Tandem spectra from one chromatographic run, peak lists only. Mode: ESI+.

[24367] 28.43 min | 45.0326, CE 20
40.687   20, 43.018   100

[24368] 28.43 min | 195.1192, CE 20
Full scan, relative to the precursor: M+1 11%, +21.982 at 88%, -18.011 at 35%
52.919   16, 53.015   74, 71.958   100, 78.006   16, 133.091   67, 135.043   51, 139.133   16

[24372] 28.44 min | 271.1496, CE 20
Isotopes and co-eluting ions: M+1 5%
45.033   100, 53.047   8, 55.933   23, 73.063   8, 123.113   36, 132.906   52, 149.878   8, 153.969   8, 157.906   8, 243.021   8, 254.247   26

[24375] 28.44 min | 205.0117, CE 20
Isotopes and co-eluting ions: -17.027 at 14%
54.004   15, 77.098   15, 98.989   100, 176.921   15

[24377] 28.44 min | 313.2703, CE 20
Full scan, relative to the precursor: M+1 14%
61.038   59, 88.112   16, 102.946   100, 157.184   16, 195.234   16, 201.864   33, 208.967   28, 307.159   16

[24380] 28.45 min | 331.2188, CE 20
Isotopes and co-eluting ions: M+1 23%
55.934   35, 109.075   7, 112.966   28, 148.086   7, 150.913   23, 177.205   7, 185.098   7, 186.031   21, 210.004   29, 246.779   8, 247.985   19, 278.722   7, 331.223   100

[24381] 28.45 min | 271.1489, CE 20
45.033   38, 151.932   31, 212.995   100, 216.113   31, 216.862   31, 248.211   31, 254.297   31

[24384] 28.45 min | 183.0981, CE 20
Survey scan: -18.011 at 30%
50.095   100, 51.916   100, 60.218   100, 83.822   100, 106.423   100, 158.875   100, 158.966   100, 176.403   100

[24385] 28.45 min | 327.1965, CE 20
45.033   100, 55.014   9, 78.042   9, 86.962   9, 94.045   9, 134.090   55, 177.871   22, 178.950   9, 203.830   9, 300.148   9

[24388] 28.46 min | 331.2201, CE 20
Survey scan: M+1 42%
43.053   100, 51.918   11, 148.996   11, 159.018   11, 167.913   52, 191.994   65, 193.907   32, 234.945   35, 238.917   11, 252.293   11, 297.908   11, 314.083   48, 321.064   11, 331.217   88

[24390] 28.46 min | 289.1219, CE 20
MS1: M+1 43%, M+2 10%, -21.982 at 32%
47.002   17, 55.934   92, 73.026   87, 102.924   17, 220.026   17, 247.941   17, 289.123   100

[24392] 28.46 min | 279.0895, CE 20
56.940   44, 57.942   37, 70.959   74, 72.936   76, 77.915   10, 89.939   60, 91.049   45, 105.051   10, 118.939   47, 135.942   76, 142.976   46, 148.992   35, 176.982   100, 178.996   34, 183.976   32, 195.976   45, 201.043   60, 279.090   28

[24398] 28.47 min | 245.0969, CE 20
43.053   100, 122.001   16, 123.944   82, 164.830   16, 218.072   16

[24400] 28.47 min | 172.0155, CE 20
55.934   100, 64.094   64, 98.130   64, 120.078   64, 138.008   64

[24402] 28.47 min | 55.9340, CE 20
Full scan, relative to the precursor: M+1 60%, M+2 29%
48.191   17, 52.505   17, 53.488   17, 55.934   100

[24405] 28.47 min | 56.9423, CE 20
54.935   100

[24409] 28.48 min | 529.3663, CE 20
45.033   100, 45.039   59, 60.911   13, 117.066   39, 158.040   13, 182.110   13, 197.118   13, 220.026   13, 245.044   13, 259.038   13, 313.717   13, 364.049   13, 366.840   61, 382.818   30, 405.770   13, 423.952   52, 460.959   13, 480.956   13

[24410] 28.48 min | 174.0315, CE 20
40.247   100, 72.603   100, 77.715   100, 78.234   100

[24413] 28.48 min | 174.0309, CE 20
63.001   100, 65.018   28, 80.971   28, 133.031   28

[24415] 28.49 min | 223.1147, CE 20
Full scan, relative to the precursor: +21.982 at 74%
53.038   100, 73.026   78, 84.068   13, 86.973   13, 215.760   13

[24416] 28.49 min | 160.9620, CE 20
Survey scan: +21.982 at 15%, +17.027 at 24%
47.049   31, 55.934   72, 56.942   100, 61.080   31, 72.998   31, 135.836   34

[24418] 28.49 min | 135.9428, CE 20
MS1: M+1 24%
47.880   100, 92.007   100, 112.313   100, 115.318   100

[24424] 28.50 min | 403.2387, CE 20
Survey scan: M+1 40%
40.062   17, 207.169   17, 227.159   73, 280.273   17, 285.199   17, 306.876   50, 343.009   54, 343.835   63, 347.004   17, 365.448   17, 387.862   17, 399.846   17, 403.240   100

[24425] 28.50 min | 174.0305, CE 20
48.382   100, 87.236   100, 88.185   100, 96.200   100, 110.508   100, 130.935   100, 161.501   100, 165.458   100

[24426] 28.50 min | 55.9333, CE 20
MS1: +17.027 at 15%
51.333   17, 55.932   100

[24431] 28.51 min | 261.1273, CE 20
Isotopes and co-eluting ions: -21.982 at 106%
43.053   69, 61.058   18, 85.953   18, 102.948   57, 125.972   73, 128.926   100, 261.124   67

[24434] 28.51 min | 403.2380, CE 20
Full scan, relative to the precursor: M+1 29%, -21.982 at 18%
108.112   22, 128.075   22, 265.894   43, 286.927   100, 311.674   22, 366.977   67

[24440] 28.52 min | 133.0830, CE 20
47.729   100, 51.445   100, 118.965   100, 129.516   100

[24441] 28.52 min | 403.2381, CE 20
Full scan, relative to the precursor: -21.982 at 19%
54.894   12, 60.001   12, 143.181   12, 180.987   12, 181.161   12, 192.843   40, 213.035   12, 231.240   12, 297.908   12, 321.695   12, 325.685   12, 350.738   12, 403.243   100

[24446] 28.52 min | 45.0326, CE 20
40.066   100

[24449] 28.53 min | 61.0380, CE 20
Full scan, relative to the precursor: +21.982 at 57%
58.156   100

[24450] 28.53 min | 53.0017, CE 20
42.471   29, 47.703   29, 53.002   100

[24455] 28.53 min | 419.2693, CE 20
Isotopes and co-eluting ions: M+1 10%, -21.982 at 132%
57.069   43, 149.019   39, 174.987   17, 191.892   9, 253.175   9, 256.809   9, 294.131   44, 297.995   9, 341.301   27, 347.848   9, 403.371   9, 408.482   9, 419.272   100

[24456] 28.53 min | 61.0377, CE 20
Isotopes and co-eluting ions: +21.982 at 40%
43.983   100, 56.887   26, 57.620   26

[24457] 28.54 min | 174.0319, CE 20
53.531   100, 81.042   100, 122.279   100, 138.303   100

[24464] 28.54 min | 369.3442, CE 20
45.032   100, 61.039   63, 71.083   73, 121.061   41, 142.984   9, 161.128   47, 165.085   17, 213.781   9, 231.130   9, 235.089   9, 287.055   9, 301.167   9, 351.244   35

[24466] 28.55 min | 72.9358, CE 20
41.092   26, 47.564   26, 55.934   100, 61.068   26, 62.999   26

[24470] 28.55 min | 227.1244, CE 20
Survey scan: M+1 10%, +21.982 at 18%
52.108   100, 52.667   100, 84.818   100, 85.432   100, 98.445   100, 112.330   100, 117.422   100, 131.437   100

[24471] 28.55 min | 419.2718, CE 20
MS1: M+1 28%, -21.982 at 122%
44.012   67, 82.016   12, 100.921   12, 226.186   12, 240.084   12, 350.738   12, 371.676   12, 380.448   12, 387.346   12, 419.274   100

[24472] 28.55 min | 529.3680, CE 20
45.032   100, 52.910   21, 180.138   21, 184.015   21, 197.206   21, 216.219   21, 222.988   21, 264.920   21, 279.741   21, 327.676   21, 335.251   53, 336.936   21, 347.933   60, 367.729   21, 384.974   21, 403.232   81, 452.732   86, 486.335   53

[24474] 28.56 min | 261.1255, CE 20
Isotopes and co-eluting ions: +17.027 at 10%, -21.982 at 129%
66.069   18, 164.116   18, 168.945   18, 169.001   18, 209.064   18, 217.942   18, 261.124   100

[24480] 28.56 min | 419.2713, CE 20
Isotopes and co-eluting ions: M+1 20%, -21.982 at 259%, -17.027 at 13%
162.153   6, 175.873   6, 196.252   6, 281.310   6, 307.269   6, 320.343   6, 322.344   6, 352.365   6, 364.139   6, 419.273   100

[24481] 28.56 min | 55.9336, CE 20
45.404   12, 55.933   100

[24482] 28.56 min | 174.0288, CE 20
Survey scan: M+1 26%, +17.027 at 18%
55.932   100, 57.087   24, 79.001   84, 99.995   24, 132.980   26, 133.000   50

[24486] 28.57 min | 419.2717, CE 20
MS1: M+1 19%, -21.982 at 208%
123.841   7, 149.018   30, 151.036   35, 177.205   7, 267.806   7, 280.246   7, 307.129   21, 385.412   7, 419.270   100

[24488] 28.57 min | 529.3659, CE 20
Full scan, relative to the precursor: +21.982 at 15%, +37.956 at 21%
45.033   86, 99.990   14, 127.908   14, 150.924   14, 198.945   14, 201.164   14, 211.169   14, 247.203   70, 291.228   100, 315.177   59, 370.918   58, 381.257   14, 431.497   14, 474.361   14

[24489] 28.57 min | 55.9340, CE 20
40.721   8, 41.763   8, 43.750   8, 53.341   8, 55.933   100

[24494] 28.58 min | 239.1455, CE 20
45.033   100, 45.042   34, 48.764   5, 58.730   5, 61.038   35, 78.170   5, 84.699   5, 98.196   5, 101.478   5, 109.138   5, 122.582   5, 131.408   5, 133.005   27, 155.110   5, 157.180   5, 181.974   5, 185.930   5, 195.089   5

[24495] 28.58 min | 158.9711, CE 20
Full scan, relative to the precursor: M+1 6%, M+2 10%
55.933   37, 56.942   100, 60.053   7, 90.097   7, 103.039   7, 114.846   7, 128.064   30

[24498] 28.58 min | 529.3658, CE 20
63.039   24, 74.022   24, 90.967   24, 118.024   24, 121.099   100, 129.974   24, 144.992   24, 147.077   92, 158.119   26, 165.090   63, 169.180   24, 222.045   24, 247.199   95, 297.170   74, 346.705   24, 358.058   24, 390.867   84, 486.352   29

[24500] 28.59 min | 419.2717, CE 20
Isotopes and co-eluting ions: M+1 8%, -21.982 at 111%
73.027   100, 91.090   16, 93.956   16, 111.994   16, 125.921   16, 167.809   16, 214.250   16, 328.337   16, 356.816   16, 357.933   16, 401.063   45, 419.267   84

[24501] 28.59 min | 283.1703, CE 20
41.038   40, 43.054   46, 45.033   100, 46.140   9, 47.784   8, 54.783   8, 57.068   57, 71.084   13, 78.187   8, 94.128   8, 109.941   8, 154.791   8, 167.032   8, 177.161   47, 182.059   8, 188.334   8, 197.043   8, 239.145   22

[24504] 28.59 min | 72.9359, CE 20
55.933   100, 60.146   20

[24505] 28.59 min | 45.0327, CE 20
45.123   100

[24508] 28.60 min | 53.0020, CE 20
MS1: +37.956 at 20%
40.757   11, 53.002   100

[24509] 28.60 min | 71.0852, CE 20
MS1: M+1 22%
41.865   100, 54.124   100

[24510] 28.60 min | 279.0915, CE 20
55.932   31, 56.941   33, 57.069   29, 65.036   20, 83.052   6, 95.029   6, 114.981   16, 135.943   100, 136.948   21, 142.973   11, 153.953   12, 158.974   21, 160.990   31, 176.982   13, 176.996   26, 202.997   34, 206.023   37, 279.092   17

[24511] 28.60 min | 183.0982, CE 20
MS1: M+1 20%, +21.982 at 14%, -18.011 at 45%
41.059   100, 54.745   100, 85.435   100, 87.687   100, 95.081   100, 95.329   100, 121.017   100

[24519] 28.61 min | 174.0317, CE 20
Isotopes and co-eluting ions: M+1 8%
51.055   12, 51.963   12, 55.932   100, 57.069   53, 120.893   12, 159.165   12

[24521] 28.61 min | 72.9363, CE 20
55.933   100, 64.132   6, 72.936   30

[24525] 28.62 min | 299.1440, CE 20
43.052   100, 45.036   100, 56.963   22, 144.025   22, 156.995   22, 252.271   22, 265.895   22

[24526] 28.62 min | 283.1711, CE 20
41.717   12, 43.018   55, 45.032   100, 45.037   62, 55.053   37, 69.071   35, 69.750   7, 77.270   7, 80.895   7, 88.907   7, 89.058   33, 97.100   35, 101.942   50, 102.618   7, 103.976   7, 104.782   7, 132.904   28, 181.033   29

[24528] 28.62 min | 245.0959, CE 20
43.054   100, 58.071   75, 65.988   11, 99.010   11, 106.921   51, 132.903   37, 143.015   11, 153.844   11, 175.984   39, 197.087   11, 214.816   11

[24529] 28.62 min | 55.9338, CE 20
43.583   100, 43.750   100

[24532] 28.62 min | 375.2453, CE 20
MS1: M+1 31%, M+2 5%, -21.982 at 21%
60.011   3, 63.071   3, 67.879   3, 82.118   3, 95.118   3, 109.082   3, 121.868   13, 147.059   3, 152.848   3, 197.840   3, 247.925   7, 309.721   3, 312.062   3, 323.321   3, 341.415   14, 342.303   10, 375.245   100

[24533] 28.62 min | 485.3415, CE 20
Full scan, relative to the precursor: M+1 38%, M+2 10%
45.032   100, 55.023   7, 89.057   42, 138.185   7, 177.111   31, 179.001   7, 203.058   7, 208.945   24, 210.113   27, 239.957   27, 274.221   9, 281.831   24, 310.185   7, 367.275   24, 376.241   7

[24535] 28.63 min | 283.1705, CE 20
41.037   14, 43.110   7, 43.884   7, 45.034   100, 55.017   49, 56.058   30, 57.032   22, 67.136   7, 71.048   45, 83.085   45, 85.099   7, 92.493   7, 98.545   7, 110.086   7, 123.119   17, 149.131   42, 150.099   32, 240.265   47

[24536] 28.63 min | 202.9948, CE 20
56.942   26, 69.937   47, 71.917   12, 79.051   35, 93.976   12, 184.026   100

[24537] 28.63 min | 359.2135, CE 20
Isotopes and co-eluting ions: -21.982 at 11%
44.050   100, 101.922   22, 118.869   45, 151.146   22, 217.942   87, 239.000   22, 244.233   22, 352.394   22

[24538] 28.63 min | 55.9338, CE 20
40.841   21, 45.134   21, 50.446   21, 55.932   100

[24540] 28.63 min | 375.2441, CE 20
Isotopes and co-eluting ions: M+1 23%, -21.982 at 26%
89.891   2, 92.072   2, 158.898   6, 161.120   2, 186.203   2, 209.105   2, 278.883   6, 323.813   2, 353.215   2, 375.243   100

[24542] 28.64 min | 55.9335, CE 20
43.425   12, 55.934   100

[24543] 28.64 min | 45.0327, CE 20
42.239   100, 43.329   100

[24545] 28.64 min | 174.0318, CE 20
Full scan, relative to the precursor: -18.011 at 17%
55.340   100, 59.014   100, 72.387   100, 73.307   100, 91.712   100, 92.678   100, 146.830   100, 151.982   100

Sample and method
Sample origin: Homo sapiens
MS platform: Bruker TIMS tof MS
Sample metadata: material: urine; extract: FASP filtrate; sample source: Urine; factor: Metabolite peak Area; chromatography: Reversed phase; Bruker Intensity Solo 1.8 C18-2 (2.1 × 100 mm 1.8 μm 90 Å)
Title: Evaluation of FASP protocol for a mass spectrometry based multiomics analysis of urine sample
